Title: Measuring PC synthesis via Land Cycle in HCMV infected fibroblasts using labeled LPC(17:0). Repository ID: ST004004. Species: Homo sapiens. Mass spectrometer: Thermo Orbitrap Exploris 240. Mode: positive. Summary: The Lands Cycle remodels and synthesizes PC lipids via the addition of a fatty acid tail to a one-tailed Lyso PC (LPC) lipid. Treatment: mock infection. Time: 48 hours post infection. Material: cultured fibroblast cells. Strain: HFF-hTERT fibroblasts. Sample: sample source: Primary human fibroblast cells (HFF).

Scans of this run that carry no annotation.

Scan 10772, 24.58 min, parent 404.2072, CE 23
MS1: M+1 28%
strong (>30%): 57.908 84.992 101.005 138.129 220.844 228.963

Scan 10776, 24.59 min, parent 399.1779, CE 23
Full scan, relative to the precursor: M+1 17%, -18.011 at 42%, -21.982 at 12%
strong (>30%): 399.177
weak (<5%): 56.270 68.115 114.544 148.760 203.477 228.963 235.156

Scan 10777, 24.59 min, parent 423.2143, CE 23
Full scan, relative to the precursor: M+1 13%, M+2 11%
strong (>30%): 423.214
medium (5-30%): 66.034 257.914 288.194

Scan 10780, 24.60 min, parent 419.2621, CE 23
strong (>30%): 63.507 71.750 81.565 104.636 104.747 120.990 146.629 147.344 162.589 172.379 202.089

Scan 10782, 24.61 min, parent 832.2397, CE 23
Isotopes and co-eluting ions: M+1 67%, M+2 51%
strong (>30%): 355.070
medium (5-30%): 221.084 228.964 239.096 281.052 299.062 330.661 359.028 415.037 429.088 429.292 503.107 681.760 751.177

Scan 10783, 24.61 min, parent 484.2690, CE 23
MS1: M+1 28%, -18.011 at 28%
strong (>30%): 86.982 92.937 99.130 159.797 184.058 202.089 272.157 274.229 385.357 484.275

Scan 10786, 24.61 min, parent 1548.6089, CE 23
strong (>30%): 194.145 194.239 197.186 201.062 202.089 209.075 228.963 298.372 377.554 1213.744 1450.361

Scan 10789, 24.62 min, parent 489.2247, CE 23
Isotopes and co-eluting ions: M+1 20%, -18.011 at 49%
strong (>30%): 489.225
medium (5-30%): 99.047 374.736 405.330 432.523

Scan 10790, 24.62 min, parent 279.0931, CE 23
strong (>30%): 279.093
medium (5-30%): 55.080 104.085 202.089 228.964

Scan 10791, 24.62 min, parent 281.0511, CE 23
strong (>30%): 194.994 228.960 281.051

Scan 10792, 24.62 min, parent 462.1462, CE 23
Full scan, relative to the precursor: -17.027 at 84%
strong (>30%): 202.089 230.101 260.122 364.303

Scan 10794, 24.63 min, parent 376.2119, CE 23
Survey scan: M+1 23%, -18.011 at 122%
strong (>30%): 82.106 125.149 137.041 142.864 228.963 334.976 349.045

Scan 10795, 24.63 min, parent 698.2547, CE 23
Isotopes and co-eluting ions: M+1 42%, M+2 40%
strong (>30%): 82.893 83.949 98.955 171.850 197.083 276.978 295.105 299.063 369.122 370.295 464.044 481.442 538.480 692.929

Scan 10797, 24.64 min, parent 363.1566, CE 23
strong (>30%): 363.156
medium (5-30%): 202.089 217.756 228.971 312.814

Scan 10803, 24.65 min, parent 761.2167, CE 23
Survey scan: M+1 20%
strong (>30%): 80.948 88.978 228.967 283.048 299.062 301.059 506.106 616.875
medium (5-30%): 123.120 302.202 306.319 698.404 749.158

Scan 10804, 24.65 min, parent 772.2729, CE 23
strong (>30%): 80.948 107.967 116.889 144.995 178.209 186.167 200.231 218.244 350.373 613.729 637.423

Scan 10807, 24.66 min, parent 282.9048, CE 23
strong (>30%): 90.006 202.089 228.968 244.898 257.252

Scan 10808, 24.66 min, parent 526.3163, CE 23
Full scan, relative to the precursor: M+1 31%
strong (>30%): 167.993 222.813 228.958 228.973
medium (5-30%): 380.665 490.159 508.239

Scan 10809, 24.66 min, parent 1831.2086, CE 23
strong (>30%): 228.970
medium (5-30%): 254.344 258.238 301.322 333.896 531.563 657.789 895.036 1138.240 1187.336 1272.350 1285.642 1307.886 1312.351

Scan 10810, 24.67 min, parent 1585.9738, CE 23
strong (>30%): 202.089 213.955 228.035 323.358 544.958 624.401 1053.698

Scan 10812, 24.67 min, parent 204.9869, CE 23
strong (>30%): 203.086 204.987
medium (5-30%): 56.912 60.938 88.978 93.115 140.824

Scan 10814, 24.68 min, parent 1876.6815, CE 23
strong (>30%): 228.962
medium (5-30%): 185.398 211.424 216.642 228.977 294.064 299.688 434.332 466.031 626.345 844.228 874.533 888.273 1216.362

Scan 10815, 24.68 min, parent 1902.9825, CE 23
strong (>30%): 168.991 228.960 268.070 393.373 498.069 541.907 608.011 1425.422 1533.922 1614.624 1672.992

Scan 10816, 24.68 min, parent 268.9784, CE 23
strong (>30%): 51.546 52.350 53.349 54.590 68.793 96.611 123.621 146.891 169.484 228.963

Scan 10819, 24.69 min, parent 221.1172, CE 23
strong (>30%): 221.117
medium (5-30%): 90.977 202.089
weak (<5%): 95.057 99.900

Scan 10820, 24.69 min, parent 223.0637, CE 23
strong (>30%): 223.064
medium (5-30%): 121.058 159.076

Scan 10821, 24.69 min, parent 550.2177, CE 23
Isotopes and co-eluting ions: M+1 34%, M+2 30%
strong (>30%): 228.970
medium (5-30%): 59.040 160.932 163.156 264.333 328.891 368.165 438.751 442.530 462.988 525.216

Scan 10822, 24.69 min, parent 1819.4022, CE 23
strong (>30%): 156.339 185.311 226.870 277.514 286.260 620.035 622.111

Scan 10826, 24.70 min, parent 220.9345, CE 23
strong (>30%): 90.977
medium (5-30%): 84.898 210.082

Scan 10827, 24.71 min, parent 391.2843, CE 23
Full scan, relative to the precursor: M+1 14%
strong (>30%): 58.041 202.089 228.963 228.977 320.256

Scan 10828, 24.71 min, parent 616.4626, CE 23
strong (>30%): 168.981 202.066 202.089 349.289 590.347

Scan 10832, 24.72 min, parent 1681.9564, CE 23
strong (>30%): 173.714 198.427 202.312 202.622 205.500 311.026 323.914 384.320 419.231 459.977 768.137 888.760 1097.542 1495.540

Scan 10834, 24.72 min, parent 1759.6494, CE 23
strong (>30%): 202.078
medium (5-30%): 172.245 191.199 303.617 375.809 481.386 524.855 713.399 1514.900

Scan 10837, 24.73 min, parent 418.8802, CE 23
strong (>30%): 202.078
medium (5-30%): 57.473 66.833 76.417 82.825 83.788 125.787 129.600 130.934 240.021 359.493

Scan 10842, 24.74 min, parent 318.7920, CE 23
strong (>30%): 202.078
medium (5-30%): 80.997 88.978 228.961

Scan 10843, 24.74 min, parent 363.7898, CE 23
strong (>30%): 202.078
medium (5-30%): 72.876 203.082 227.996 228.970 249.750

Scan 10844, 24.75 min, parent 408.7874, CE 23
strong (>30%): 202.078
medium (5-30%): 68.894 76.912 80.891 344.042

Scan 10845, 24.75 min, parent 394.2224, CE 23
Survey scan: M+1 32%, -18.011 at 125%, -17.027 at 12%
strong (>30%): 202.078 203.083
medium (5-30%): 64.924 241.055 286.013 311.808

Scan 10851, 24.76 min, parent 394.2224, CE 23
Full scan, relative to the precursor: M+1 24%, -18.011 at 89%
strong (>30%): 202.078 228.968
medium (5-30%): 53.982 75.901 206.783

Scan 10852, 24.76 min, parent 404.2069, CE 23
strong (>30%): 202.078
medium (5-30%): 88.979 316.921 318.661

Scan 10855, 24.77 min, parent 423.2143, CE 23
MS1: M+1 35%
strong (>30%): 423.214
medium (5-30%): 104.159 146.417 153.009 190.687 191.665 228.963
weak (<5%): 79.146

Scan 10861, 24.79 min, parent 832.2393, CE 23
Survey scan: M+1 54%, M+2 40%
strong (>30%): 355.070
medium (5-30%): 88.093 221.085 228.962 239.095 281.051 299.062 359.027 415.037 429.089 484.083 685.887 725.952

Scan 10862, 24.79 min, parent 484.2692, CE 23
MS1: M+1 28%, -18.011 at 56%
strong (>30%): 125.921 228.970 484.276
medium (5-30%): 68.921 127.886 340.118 435.306

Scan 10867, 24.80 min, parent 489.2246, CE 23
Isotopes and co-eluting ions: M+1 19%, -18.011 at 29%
strong (>30%): 489.225
medium (5-30%): 154.197
weak (<5%): 173.828 246.950 278.707

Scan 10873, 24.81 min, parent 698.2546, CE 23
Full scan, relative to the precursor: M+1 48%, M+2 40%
strong (>30%): 80.948 88.916 88.978 126.882 221.084 224.968 228.969 230.259 295.104 344.250 369.123 430.017 579.678 607.180

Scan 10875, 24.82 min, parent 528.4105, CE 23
strong (>30%): 78.112 202.089 254.127 297.348 352.215

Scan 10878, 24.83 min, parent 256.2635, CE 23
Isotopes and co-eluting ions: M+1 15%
strong (>30%): 256.263
weak (<5%): 132.108

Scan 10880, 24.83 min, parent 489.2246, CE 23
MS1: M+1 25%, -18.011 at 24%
strong (>30%): 145.135 172.022 202.089 228.967 245.295 279.057 302.190

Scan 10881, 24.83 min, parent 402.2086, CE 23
strong (>30%): 77.021 88.978 101.984 118.057 124.066 137.035 202.089 204.028 228.969 290.326 357.816

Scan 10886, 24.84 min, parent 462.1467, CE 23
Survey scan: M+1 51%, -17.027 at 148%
strong (>30%): 72.072 128.891 213.118 247.197 252.830 278.956

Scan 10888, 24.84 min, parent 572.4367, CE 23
strong (>30%): 63.383 69.576 73.442 89.297 130.816 496.864

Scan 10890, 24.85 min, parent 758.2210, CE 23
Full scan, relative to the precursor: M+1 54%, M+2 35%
strong (>30%): 281.050 299.062 355.069 359.028 415.037 429.088 503.107
medium (5-30%): 149.045 202.089 221.085 225.043 239.094 295.103 341.020

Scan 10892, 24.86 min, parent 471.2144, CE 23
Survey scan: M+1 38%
strong (>30%): 471.215
medium (5-30%): 123.937 194.880 202.089 228.959 228.972 356.401

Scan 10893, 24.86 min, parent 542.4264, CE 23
strong (>30%): 73.963 88.978 119.933 202.089 206.825 216.970 228.966 239.275 276.798 355.088 393.932 483.131 501.438

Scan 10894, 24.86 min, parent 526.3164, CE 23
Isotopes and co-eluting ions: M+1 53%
strong (>30%): 60.013 93.034 202.089 205.794 228.969 357.054 383.683

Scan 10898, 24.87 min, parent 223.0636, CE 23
strong (>30%): 223.064
medium (5-30%): 80.000 102.968

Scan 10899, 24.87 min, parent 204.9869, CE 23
strong (>30%): 204.987
medium (5-30%): 74.090 78.952 88.978

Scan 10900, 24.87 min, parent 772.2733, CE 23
strong (>30%): 107.967 202.089 234.980 398.399 408.851

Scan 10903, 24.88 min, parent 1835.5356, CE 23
strong (>30%): 228.959 228.974 1324.357
medium (5-30%): 180.519 271.746 280.493 312.255 324.496 393.310 441.242 477.604 775.081 1007.663 1417.394

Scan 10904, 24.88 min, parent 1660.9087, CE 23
strong (>30%): 164.696 194.637 199.203 228.959 228.972 231.005 387.006 454.507 513.541 821.591 893.454 974.562

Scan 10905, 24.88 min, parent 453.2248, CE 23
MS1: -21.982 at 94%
strong (>30%): 313.091 365.814 453.225
medium (5-30%): 80.901 330.961

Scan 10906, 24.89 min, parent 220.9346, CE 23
strong (>30%): 90.977
medium (5-30%): 112.011 125.019

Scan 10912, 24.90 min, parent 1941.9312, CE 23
strong (>30%): 202.089 264.541 282.965 308.629 520.174 588.451 632.468 882.552 896.451 904.686 1440.511 1502.650

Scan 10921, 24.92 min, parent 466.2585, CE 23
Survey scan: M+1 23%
strong (>30%): 99.042 113.879 228.968 234.848 262.120 350.121

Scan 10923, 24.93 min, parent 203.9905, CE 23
strong (>30%): 203.991
medium (5-30%): 174.054

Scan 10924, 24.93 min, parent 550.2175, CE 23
strong (>30%): 58.642 59.865 61.826 66.648 73.866 95.892 116.233 137.063 397.779

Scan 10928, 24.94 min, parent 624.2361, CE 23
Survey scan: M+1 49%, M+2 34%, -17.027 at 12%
strong (>30%): 78.889 89.865 91.916 202.089 228.966 239.093 282.004 295.073 343.047 438.320 514.226 595.086

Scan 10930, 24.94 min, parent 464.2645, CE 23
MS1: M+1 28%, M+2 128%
strong (>30%): 68.113 105.778 111.657 120.532 165.338 285.504 295.612 308.898 337.478 406.750 449.819

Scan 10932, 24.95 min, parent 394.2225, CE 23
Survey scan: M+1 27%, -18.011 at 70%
strong (>30%): 57.944 106.915 147.994 175.040 228.965 246.959 295.347 296.939

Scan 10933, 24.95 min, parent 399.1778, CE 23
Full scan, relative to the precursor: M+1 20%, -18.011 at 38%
strong (>30%): 399.178
medium (5-30%): 228.965
weak (<5%): 82.909 116.082 385.680

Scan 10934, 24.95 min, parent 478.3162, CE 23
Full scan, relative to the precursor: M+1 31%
strong (>30%): 56.935 59.061 85.879 100.042 115.889 173.171 193.910 207.143 278.040

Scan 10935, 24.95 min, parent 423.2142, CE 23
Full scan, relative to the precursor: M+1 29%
strong (>30%): 423.214
medium (5-30%): 85.088 121.077 149.086 161.211 228.967 400.978

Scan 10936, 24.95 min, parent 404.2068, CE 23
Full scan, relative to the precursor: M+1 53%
strong (>30%): 50.360 52.885 55.121 88.697 106.782 184.421 198.487 228.964 271.040 289.474 375.527

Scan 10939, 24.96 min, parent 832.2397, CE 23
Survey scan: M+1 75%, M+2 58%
strong (>30%): 355.070
medium (5-30%): 125.082 202.089 221.085 228.968 239.095 281.052 297.248 299.062 415.037 426.348 429.089 567.269 678.253

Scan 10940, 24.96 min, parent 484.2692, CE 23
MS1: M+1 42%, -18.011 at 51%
strong (>30%): 228.965 484.275
medium (5-30%): 215.178

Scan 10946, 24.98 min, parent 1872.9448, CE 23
strong (>30%): 150.511 174.493 202.089 333.941 380.016 445.694 488.434 565.780 575.995 1205.767 1423.461 1425.137

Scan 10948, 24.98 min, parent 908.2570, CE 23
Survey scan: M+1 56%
strong (>30%): 202.078
medium (5-30%): 121.056 174.869 188.155 228.964 278.067 309.014 436.998 576.533

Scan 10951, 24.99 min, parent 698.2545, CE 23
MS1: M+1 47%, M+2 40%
strong (>30%): 202.078
medium (5-30%): 76.047 86.099 228.967 265.220 396.673 568.038 570.344

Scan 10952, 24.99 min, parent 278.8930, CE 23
strong (>30%): 202.078
medium (5-30%): 51.993 104.081 228.962

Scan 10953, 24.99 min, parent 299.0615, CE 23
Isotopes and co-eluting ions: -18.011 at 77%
strong (>30%): 202.077 228.958 228.974
medium (5-30%): 55.018 67.074 76.881 203.083 215.073 225.128 299.063

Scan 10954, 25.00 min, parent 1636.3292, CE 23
strong (>30%): 202.078
medium (5-30%): 151.975 160.273 220.749 240.424 330.515 436.491 460.595 493.062 496.075 582.295 856.177 1266.321 1423.720

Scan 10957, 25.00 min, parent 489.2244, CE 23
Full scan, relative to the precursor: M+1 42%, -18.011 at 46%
strong (>30%): 202.078 489.225
medium (5-30%): 55.976 87.903 135.070 326.916 356.131 356.294
weak (<5%): 339.392

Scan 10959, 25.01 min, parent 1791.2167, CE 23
strong (>30%): 202.078 228.963
medium (5-30%): 162.653 211.376 226.334 247.016 329.150 419.336 560.092 585.156 787.126 824.867 986.060 1354.552

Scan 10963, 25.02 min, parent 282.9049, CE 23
strong (>30%): 202.078
medium (5-30%): 83.103 87.050 92.105 95.024 137.882

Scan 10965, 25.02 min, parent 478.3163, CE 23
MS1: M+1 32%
strong (>30%): 202.078 228.959
medium (5-30%): 82.878 137.108 147.158 194.786 219.115 228.975 256.099 457.512

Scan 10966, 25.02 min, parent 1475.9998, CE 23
strong (>30%): 202.078
medium (5-30%): 203.082 282.836 304.981 361.291 433.475 437.042 639.411 653.886 728.458 748.705 759.369 1209.204 1395.292

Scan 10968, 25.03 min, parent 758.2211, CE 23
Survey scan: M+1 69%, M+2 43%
strong (>30%): 281.051 299.062 355.070 359.029 415.036 429.088 503.108
medium (5-30%): 149.045 202.066 202.089 221.085 225.044 228.967 239.096

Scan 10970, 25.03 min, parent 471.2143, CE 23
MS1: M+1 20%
strong (>30%): 202.089 471.214
medium (5-30%): 56.050 71.047 228.966 261.993

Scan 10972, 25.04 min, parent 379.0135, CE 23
strong (>30%): 80.039 130.041 184.111 192.795 215.110 228.967 274.988 286.809 373.892

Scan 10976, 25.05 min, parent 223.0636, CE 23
strong (>30%): 223.064
medium (5-30%): 63.073 98.094 139.832 167.813

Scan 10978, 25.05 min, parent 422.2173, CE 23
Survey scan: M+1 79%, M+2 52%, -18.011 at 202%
strong (>30%): 72.012 132.890 186.970 228.959 342.666 380.066
